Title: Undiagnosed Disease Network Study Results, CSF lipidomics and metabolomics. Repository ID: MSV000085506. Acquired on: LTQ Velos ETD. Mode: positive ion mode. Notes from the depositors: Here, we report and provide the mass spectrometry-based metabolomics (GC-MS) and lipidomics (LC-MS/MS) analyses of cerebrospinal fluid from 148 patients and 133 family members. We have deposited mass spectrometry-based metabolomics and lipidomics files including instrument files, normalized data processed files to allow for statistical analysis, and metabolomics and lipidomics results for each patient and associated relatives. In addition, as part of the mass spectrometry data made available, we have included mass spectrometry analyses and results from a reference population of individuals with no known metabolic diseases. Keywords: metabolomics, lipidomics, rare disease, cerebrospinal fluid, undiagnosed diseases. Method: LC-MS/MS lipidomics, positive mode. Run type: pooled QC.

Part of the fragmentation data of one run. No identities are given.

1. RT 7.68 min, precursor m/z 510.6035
strong (>30%): 163.1173 164.1234 191.0902 192.0963 193.1023 210.1292
medium (5-30%): 133.0844 162.1111
weak (<5%): 134.0907

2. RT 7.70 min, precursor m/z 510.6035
strong (>30%): 192.0807 210.0778 464.5701 491.5873 492.5630
medium (5-30%): 163.1013 191.0895 193.0710 209.1116 211.0753 493.3569

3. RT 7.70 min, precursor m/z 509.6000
strong (>30%): 163.1171 191.0900 192.0962 209.1228 210.1290
medium (5-30%): 133.0843 162.1109 164.1233 190.0838 193.1023

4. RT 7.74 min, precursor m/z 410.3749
strong (>30%): 352.3026 393.2414
medium (5-30%): 350.3142 351.2220 366.3164 367.3752 374.3469 375.3312 391.4284 392.2598

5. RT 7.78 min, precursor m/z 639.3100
strong (>30%): 527.1873 583.2502
medium (5-30%): 393.0873 394.0908 395.0924 526.1845 582.2480 639.3138

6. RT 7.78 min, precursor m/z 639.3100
strong (>30%): 582.4329 583.2689
medium (5-30%): 581.5210

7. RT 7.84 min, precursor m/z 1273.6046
strong (>30%): 581.2440
medium (5-30%): 393.0881 525.1794 637.3066
weak (<5%): 337.0241

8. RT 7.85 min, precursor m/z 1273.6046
strong (>30%): 581.2475 637.3257
medium (5-30%): 525.1703

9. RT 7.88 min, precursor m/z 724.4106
strong (>30%): 638.4072 706.5401
medium (5-30%): 355.3325 429.9733 536.3041 549.1616 561.5396 582.3920 604.5417 612.4253 622.5425 629.7159 637.5294 643.3466 659.1609 667.3561 687.4789 688.4936 702.2846 707.4342 716.1464 719.0096

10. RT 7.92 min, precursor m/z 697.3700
strong (>30%): 637.3583 659.3484
medium (5-30%): 638.3323 688.6140
weak (<5%): 660.4188

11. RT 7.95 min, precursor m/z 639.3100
strong (>30%): 583.2499
medium (5-30%): 394.0903 395.0924 526.1838 527.1869 582.2472 639.3134
weak (<5%): 393.0872

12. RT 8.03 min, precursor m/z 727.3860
strong (>30%): 369.1836 613.2703 669.3333
medium (5-30%): 313.1194 557.2060 614.2733 670.3375
weak (<5%): 525.1683
